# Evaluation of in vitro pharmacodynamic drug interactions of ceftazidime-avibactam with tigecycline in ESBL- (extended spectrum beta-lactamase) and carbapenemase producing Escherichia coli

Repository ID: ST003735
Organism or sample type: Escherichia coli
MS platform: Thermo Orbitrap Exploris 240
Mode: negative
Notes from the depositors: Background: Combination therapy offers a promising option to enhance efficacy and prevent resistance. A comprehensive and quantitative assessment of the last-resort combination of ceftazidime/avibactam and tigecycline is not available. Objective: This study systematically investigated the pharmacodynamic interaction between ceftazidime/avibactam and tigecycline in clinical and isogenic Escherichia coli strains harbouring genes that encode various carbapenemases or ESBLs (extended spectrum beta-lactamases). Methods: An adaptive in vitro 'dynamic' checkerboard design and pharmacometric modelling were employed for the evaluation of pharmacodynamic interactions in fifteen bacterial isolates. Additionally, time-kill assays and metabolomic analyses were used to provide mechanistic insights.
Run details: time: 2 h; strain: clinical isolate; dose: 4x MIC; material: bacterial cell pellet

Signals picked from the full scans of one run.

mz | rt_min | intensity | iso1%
61.018 | 0.03 | 2.1e6 | -
109.041 | 0.05 | 8.9e5 | -
145.052 | 0.05 | 6.1e5 | 10
132.057 | 0.05 | 5.3e5 | -
124.052 | 0.05 | 4.8e5 | -
120.057 | 0.05 | 3.9e5 | -
133.052 | 0.05 | 3.4e5 | -
118.041 | 0.05 | 3.3e5 | -
131.036 | 0.05 | 3.3e5 | -
130.041 | 0.05 | 3.2e5 | 11
123.057 | 0.05 | 2.6e5 | -
105.046 | 0.05 | 2.4e5 | -
148.052 | 0.05 | 2.1e5 | -
136.052 | 0.05 | 2.0e5 | -
121.052 | 0.05 | 1.9e5 | -
147.068 | 0.05 | 1.9e5 | -
150.067 | 0.05 | 1.9e5 | -
110.036 | 0.05 | 1.8e5 | -
134.036 | 0.05 | 1.7e5 | -
138.067 | 0.05 | 1.6e5 | -
144.057 | 0.05 | 1.6e5 | -
96.057 | 0.05 | 1.4e5 | -
116.026 | 0.05 | 1.3e5 | -
134.072 | 0.05 | 1.2e5 | -
104.026 | 0.05 | 1.1e5 | -
108.057 | 0.05 | 1.0e5 | -
146.073 | 0.05 | 9.7e4 | -
134.060 | 0.05 | 6.5e4 | -
142.041 | 0.05 | 5.1e4 | -
169.052 | 0.05 | 5.0e4 | -
160.063 | 0.06 | 5.0e4 | -
154.943 | 0.08 | 5.8e4 | -
61.018 | 0.10 | 1.9e6 | -
83.025 | 0.11 | 1.7e6 | -
107.036 | 0.11 | 5.4e5 | -
66.010 | 0.11 | 3.1e5 | -
90.010 | 0.11 | 3.1e5 | -
117.021 | 0.11 | 6.5e4 | -
64.007 | 0.11 | 5.7e4 | -
61.018 | 0.12 | 2.0e6 | -
101.061 | 0.14 | 7.3e5 | -
155.002 | 0.15 | 8.7e5 | -
108.020 | 0.15 | 1.2e5 | -
171.832 | 0.17 | 1.6e5 | -
141.017 | 0.18 | 6.7e5 | -
61.018 | 0.19 | 2.1e6 | -
145.052 | 0.21 | 3.9e5 | -
124.052 | 0.21 | 3.6e5 | -
132.057 | 0.21 | 3.3e5 | -
133.052 | 0.21 | 2.0e5 | -
131.036 | 0.21 | 1.9e5 | -
148.052 | 0.21 | 1.6e5 | -
110.036 | 0.21 | 1.4e5 | -
105.046 | 0.21 | 1.4e5 | -
134.036 | 0.21 | 1.4e5 | -
150.067 | 0.21 | 1.1e5 | -
96.057 | 0.21 | 9.3e4 | -
108.057 | 0.21 | 7.9e4 | -
104.026 | 0.21 | 7.5e4 | -
137.036 | 0.21 | 5.4e4 | -
61.018 | 0.22 | 2.0e6 | -
155.002 | 0.22 | 8.5e5 | -
130.041 | 0.22 | 2.3e5 | -
118.041 | 0.22 | 2.0e5 | -
147.068 | 0.22 | 1.1e5 | -
116.026 | 0.22 | 1.1e5 | -
149.047 | 0.22 | 6.8e4 | -
146.073 | 0.22 | 5.3e4 | -
61.018 | 0.23 | 2.0e6 | -
65.015 | 0.24 | 1.6e6 | -
169.834 | 0.27 | 4.7e5 | -
90.010 | 0.27 | 1.7e5 | -
171.832 | 0.27 | 1.7e5 | -
85.030 | 0.29 | 2.3e5 | -
61.018 | 0.30 | 2.0e6 | -
136.863 | 0.32 | 6.1e4 | -
60.020 | 0.33 | 5.7e4 | -
237.090 | 0.34 | 7.4e4 | -
61.018 | 0.35 | 2.2e6 | -
101.061 | 0.35 | 7.2e5 | -
145.052 | 0.35 | 3.2e5 | -
132.057 | 0.35 | 2.7e5 | -
130.041 | 0.35 | 2.0e5 | -
133.052 | 0.35 | 2.0e5 | -
118.041 | 0.35 | 1.9e5 | -
138.067 | 0.35 | 8.9e4 | -
83.025 | 0.36 | 1.8e6 | -
107.036 | 0.36 | 4.7e5 | -
91.030 | 0.36 | 4.5e5 | -
68.014 | 0.36 | 3.3e5 | -
92.025 | 0.36 | 3.0e5 | -
124.052 | 0.36 | 2.9e5 | -
66.010 | 0.36 | 2.7e5 | -
90.010 | 0.36 | 2.1e5 | -
65.999 | 0.36 | 1.5e5 | -
131.036 | 0.36 | 1.5e5 | -
108.020 | 0.36 | 1.4e5 | -
122.036 | 0.36 | 1.4e5 | -
123.057 | 0.36 | 1.4e5 | -
148.052 | 0.36 | 1.3e5 | -
105.046 | 0.36 | 1.3e5 | -
147.068 | 0.36 | 1.2e5 | -
110.036 | 0.36 | 1.1e5 | -
134.036 | 0.36 | 1.1e5 | -
99.020 | 0.36 | 8.8e4 | -
69.009 | 0.36 | 8.7e4 | -
144.057 | 0.36 | 8.4e4 | -
66.018 | 0.36 | 7.5e4 | -
81.046 | 0.36 | 6.2e4 | -
93.010 | 0.36 | 5.6e4 | -
150.067 | 0.37 | 1.0e5 | -
136.863 | 0.37 | 5.4e4 | -
174.079 | 0.39 | 6.5e4 | -
107.038 | 0.39 | 5.6e4 | -
65.015 | 0.40 | 1.5e6 | -
171.068 | 0.40 | 4.6e5 | -
186.079 | 0.40 | 3.0e5 | 8
157.052 | 0.40 | 2.8e5 | -
213.090 | 0.40 | 2.2e5 | -
198.079 | 0.40 | 2.1e5 | 14
163.063 | 0.40 | 2.1e5 | -
159.068 | 0.40 | 2.0e5 | 13
172.063 | 0.40 | 1.8e5 | -
210.079 | 0.40 | 1.6e5 | -
225.090 | 0.40 | 1.4e5 | -
173.083 | 0.40 | 1.3e5 | -
175.063 | 0.40 | 1.3e5 | -
183.068 | 0.40 | 1.3e5 | -
200.094 | 0.40 | 1.3e5 | -
212.094 | 0.40 | 1.2e5 | -
189.078 | 0.40 | 1.2e5 | -
185.084 | 0.40 | 1.1e5 | -
184.063 | 0.40 | 9.7e4 | -
196.063 | 0.40 | 9.7e4 | -
216.089 | 0.40 | 9.5e4 | -
237.090 | 0.40 | 9.2e4 | -
239.105 | 0.40 | 8.8e4 | -
211.074 | 0.40 | 8.7e4 | -
187.063 | 0.40 | 8.5e4 | -
169.052 | 0.40 | 8.4e4 | -
161.083 | 0.40 | 8.4e4 | -
252.100 | 0.40 | 8.4e4 | -
214.074 | 0.40 | 8.4e4 | -
156.057 | 0.40 | 8.2e4 | -
188.094 | 0.40 | 7.8e4 | -
177.078 | 0.40 | 7.5e4 | -
227.105 | 0.40 | 7.4e4 | -
190.074 | 0.40 | 6.8e4 | -
201.078 | 0.40 | 6.5e4 | -
243.100 | 0.40 | 6.5e4 | -
223.074 | 0.40 | 6.0e4 | -
197.083 | 0.40 | 6.0e4 | -
251.105 | 0.40 | 6.0e4 | -
255.100 | 0.40 | 5.7e4 | -
202.074 | 0.40 | 5.5e4 | -
182.047 | 0.40 | 5.4e4 | -
230.105 | 0.40 | 5.2e4 | -
266.116 | 0.40 | 5.2e4 | -
155.037 | 0.40 | 5.0e4 | -
160.052 | 0.40 | 5.0e4 | -
170.047 | 0.40 | 4.6e4 | -
96.057 | 0.42 | 9.7e4 | -
121.030 | 0.42 | 7.4e4 | -
149.047 | 0.42 | 6.2e4 | -
61.989 | 0.42 | 5.7e4 | -
136.863 | 0.42 | 5.4e4 | -
65.015 | 0.43 | 1.3e6 | -
101.061 | 0.43 | 7.2e5 | -
107.036 | 0.47 | 5.2e5 | -
145.052 | 0.47 | 3.7e5 | -
107.045 | 0.47 | 2.9e5 | -
131.036 | 0.47 | 2.9e5 | -
90.010 | 0.47 | 2.8e5 | -
133.052 | 0.47 | 2.4e5 | -
121.052 | 0.47 | 1.7e5 | -
105.046 | 0.47 | 1.6e5 | -
116.026 | 0.47 | 1.5e5 | -
136.052 | 0.47 | 1.4e5 | -
147.068 | 0.47 | 1.4e5 | -
107.025 | 0.47 | 1.3e5 | -
104.026 | 0.47 | 1.1e5 | -
117.021 | 0.47 | 9.2e4 | -
134.073 | 0.47 | 9.1e4 | -
120.020 | 0.47 | 8.8e4 | -
94.005 | 0.47 | 6.3e4 | -
89.015 | 0.47 | 6.2e4 | -
143.037 | 0.47 | 5.4e4 | -
146.073 | 0.48 | 6.3e4 | -
161.047 | 0.48 | 5.3e4 | -
67.030 | 0.49 | 3.1e5 | -
137.036 | 0.49 | 6.3e4 | -
61.018 | 0.51 | 2.0e6 | -
141.017 | 0.51 | 7.2e5 | -
121.030 | 0.51 | 6.4e4 | -
136.863 | 0.51 | 5.8e4 | -
171.832 | 0.53 | 1.6e5 | -
141.017 | 0.55 | 7.1e5 | -
101.061 | 0.55 | 7.1e5 | -
90.010 | 0.55 | 2.3e5 | -
66.010 | 0.55 | 1.9e5 | -
155.002 | 0.56 | 8.5e5 | -
109.041 | 0.56 | 5.7e5 | -
145.052 | 0.56 | 3.3e5 | -
132.057 | 0.56 | 3.1e5 | -
124.052 | 0.56 | 2.9e5 | -
130.041 | 0.56 | 2.3e5 | -
118.041 | 0.56 | 2.1e5 | -
92.025 | 0.56 | 2.0e5 | -
133.052 | 0.56 | 1.9e5 | -
131.036 | 0.56 | 1.7e5 | -
148.052 | 0.56 | 1.3e5 | -
65.999 | 0.56 | 1.3e5 | -
105.046 | 0.56 | 1.2e5 | -
136.052 | 0.56 | 1.1e5 | -
147.068 | 0.56 | 1.1e5 | -
122.036 | 0.56 | 9.6e4 | -
150.067 | 0.56 | 9.4e4 | -
138.067 | 0.56 | 7.8e4 | -
144.057 | 0.56 | 7.5e4 | -
96.057 | 0.56 | 7.5e4 | -
108.020 | 0.56 | 6.9e4 | -
116.026 | 0.56 | 6.4e4 | -
104.026 | 0.56 | 5.6e4 | -
93.009 | 0.56 | 5.2e4 | -
185.084 | 0.57 | 8.6e4 | -
162.068 | 0.57 | 8.2e4 | -
146.073 | 0.57 | 4.6e4 | -
171.832 | 0.63 | 1.9e5 | -
121.030 | 0.63 | 7.3e4 | -
61.018 | 0.64 | 2.2e6 | -
167.837 | 0.64 | 7.1e5 | -
169.834 | 0.64 | 5.6e5 | -
124.052 | 0.64 | 2.2e5 | -
67.030 | 0.64 | 2.1e5 | -
133.052 | 0.64 | 1.2e5 | -
485.069 | 0.65 | 1.1e6 | -
155.002 | 0.65 | 1.0e6 | -
641.090 | 0.65 | 6.6e5 | -
119.017 | 0.65 | 4.3e5 | -
107.036 | 0.65 | 4.2e5 | -
236.106 | 0.65 | 3.6e5 | -
85.030 | 0.65 | 3.6e5 | -
253.145 | 0.65 | 3.1e5 | -
606.558 | 0.66 | 1.7e6 | 45
661.438 | 0.66 | 1.7e6 | 54
654.579 | 0.66 | 1.5e6 | -
697.556 | 0.66 | 1.4e6 | 55
72.401 | 0.66 | 1.1e6 | -
701.530 | 0.66 | 9.2e5 | -
412.250 | 0.66 | 7.7e5 | -
665.584 | 0.66 | 6.4e5 | -
634.588 | 0.66 | 5.4e5 | -
166.041 | 0.66 | 3.6e5 | -
630.560 | 0.66 | 3.1e5 | -
251.059 | 0.66 | 3.0e5 | -
69.398 | 0.67 | 2.3e6 | -
726.558 | 0.67 | 2.2e6 | 43
725.550 | 0.67 | 1.8e6 | -
637.552 | 0.67 | 1.7e6 | 26
66.283 | 0.67 | 1.7e6 | -
409.312 | 0.67 | 1.5e6 | -
477.468 | 0.67 | 1.4e6 | -
578.527 | 0.67 | 1.4e6 | 50
539.479 | 0.67 | 1.3e6 | -
569.472 | 0.67 | 1.2e6 | 50
519.515 | 0.67 | 1.1e6 | 39
441.395 | 0.67 | 1.0e6 | -
449.400 | 0.67 | 9.7e5 | -
625.504 | 0.67 | 9.7e5 | -
452.375 | 0.67 | 9.0e5 | -
591.584 | 0.67 | 8.9e5 | -
653.536 | 0.67 | 8.1e5 | -
427.416 | 0.67 | 7.1e5 | -
443.248 | 0.67 | 6.8e5 | -
459.327 | 0.67 | 6.7e5 | -
487.437 | 0.67 | 6.7e5 | -
541.484 | 0.67 | 6.7e5 | -
639.520 | 0.67 | 6.7e5 | 44
731.541 | 0.67 | 6.4e5 | -
163.062 | 0.67 | 6.3e5 | -
541.447 | 0.67 | 6.3e5 | -
384.349 | 0.67 | 6.0e5 | -
483.442 | 0.67 | 5.7e5 | -
501.453 | 0.67 | 5.6e5 | -
571.530 | 0.67 | 5.0e5 | -
481.390 | 0.67 | 4.9e5 | -
599.490 | 0.67 | 4.9e5 | -
511.437 | 0.67 | 4.7e5 | -
224.028 | 0.67 | 4.5e5 | -
527.504 | 0.67 | 4.2e5 | -
543.499 | 0.67 | 3.8e5 | -
549.562 | 0.69 | 2.1e6 | 58
223.134 | 0.69 | 2.1e6 | -
471.442 | 0.69 | 2.0e6 | 37
338.307 | 0.69 | 1.7e6 | -
485.421 | 0.69 | 1.6e6 | -
443.375 | 0.69 | 1.3e6 | -
617.624 | 0.69 | 1.2e6 | 57
513.489 | 0.69 | 1.2e6 | -
429.359 | 0.69 | 1.1e6 | -
412.380 | 0.69 | 1.1e6 | -
527.468 | 0.69 | 1.0e6 | -
479.484 | 0.69 | 9.7e5 | -
555.536 | 0.69 | 9.4e5 | -
324.291 | 0.69 | 9.3e5 | -
513.453 | 0.69 | 9.0e5 | -
483.406 | 0.69 | 8.5e5 | -
561.562 | 0.69 | 8.2e5 | -
459.369 | 0.69 | 8.0e5 | -
549.525 | 0.69 | 7.7e5 | -
445.390 | 0.69 | 7.3e5 | -
585.510 | 0.69 | 7.3e5 | -
445.354 | 0.69 | 7.3e5 | -
525.453 | 0.69 | 7.1e5 | -
455.375 | 0.69 | 7.0e5 | -
505.499 | 0.69 | 6.7e5 | -
385.369 | 0.69 | 6.6e5 | -
547.546 | 0.69 | 6.5e5 | -
525.489 | 0.69 | 6.1e5 | -
485.458 | 0.69 | 6.0e5 | -
441.301 | 0.69 | 5.7e5 | -
499.437 | 0.69 | 5.5e5 | -
469.427 | 0.69 | 5.5e5 | -
583.494 | 0.69 | 5.5e5 | -
529.484 | 0.69 | 5.4e5 | -
639.568 | 0.69 | 4.9e5 | -
639.630 | 0.69 | 4.8e5 | -
463.416 | 0.69 | 4.6e5 | -
591.571 | 0.69 | 4.4e5 | -
529.448 | 0.69 | 4.3e5 | -
623.787 | 0.69 | 3.6e5 | -
619.640 | 0.70 | 2.0e6 | 57
421.406 | 0.70 | 1.7e6 | 39
365.306 | 0.70 | 1.6e6 | -
386.328 | 0.70 | 1.4e6 | -
591.608 | 0.70 | 1.4e6 | 52
401.364 | 0.70 | 1.4e6 | -
426.360 | 0.70 | 1.4e6 | -
437.437 | 0.70 | 1.3e6 | -
420.215 | 0.70 | 1.3e6 | -
296.260 | 0.70 | 1.3e6 | -
463.452 | 0.70 | 1.2e6 | -
414.359 | 0.70 | 1.2e6 | -
507.478 | 0.70 | 1.1e6 | 52
429.395 | 0.70 | 1.1e6 | -
633.655 | 0.70 | 1.1e6 | -
351.233 | 0.70 | 1.0e6 | -
282.244 | 0.70 | 1.0e6 | -
387.349 | 0.70 | 9.7e5 | -
442.391 | 0.70 | 9.6e5 | -
399.349 | 0.70 | 9.0e5 | -
659.670 | 0.70 | 9.0e5 | -
313.286 | 0.70 | 8.4e5 | -
413.328 | 0.70 | 8.2e5 | -
501.416 | 0.70 | 7.9e5 | -
367.265 | 0.70 | 7.7e5 | -
471.369 | 0.70 | 6.7e5 | -
441.359 | 0.70 | 6.7e5 | -
421.369 | 0.70 | 6.5e5 | -
563.577 | 0.70 | 6.5e5 | -
351.291 | 0.70 | 6.2e5 | -
515.432 | 0.70 | 6.1e5 | -
521.530 | 0.70 | 6.1e5 | -
385.333 | 0.70 | 6.1e5 | -
443.338 | 0.70 | 5.4e5 | -
475.401 | 0.70 | 4.7e5 | -
401.328 | 0.71 | 1.8e6 | -
424.425 | 0.71 | 1.7e6 | -
323.259 | 0.71 | 1.5e6 | -
410.328 | 0.71 | 1.5e6 | 27
359.317 | 0.71 | 1.3e6 | -
181.087 | 0.71 | 1.3e6 | -
661.687 | 0.71 | 1.3e6 | -
167.071 | 0.71 | 1.2e6 | -
399.312 | 0.71 | 1.2e6 | -
352.323 | 0.71 | 1.1e6 | -
443.411 | 0.71 | 1.1e6 | -
475.339 | 0.71 | 1.1e6 | -
400.344 | 0.71 | 1.0e6 | -
375.312 | 0.71 | 9.6e5 | -
417.359 | 0.71 | 9.1e5 | -
357.302 | 0.71 | 8.8e5 | -
457.390 | 0.71 | 8.8e5 | -
407.354 | 0.71 | 8.8e5 | -
457.354 | 0.71 | 7.5e5 | -
364.286 | 0.71 | 7.2e5 | -
387.312 | 0.71 | 7.2e5 | -
679.635 | 0.71 | 6.7e5 | -
357.265 | 0.71 | 6.5e5 | -
471.406 | 0.71 | 6.2e5 | -
401.291 | 0.71 | 5.9e5 | -
433.318 | 0.71 | 5.8e5 | -
457.296 | 0.71 | 5.8e5 | -
306.146 | 0.71 | 5.6e5 | -
499.401 | 0.71 | 5.3e5 | -
430.354 | 0.71 | 5.1e5 | -
497.421 | 0.71 | 5.1e5 | -
385.296 | 0.71 | 4.8e5 | -
426.323 | 0.71 | 4.8e5 | -
93.562 | 0.71 | 4.8e5 | -
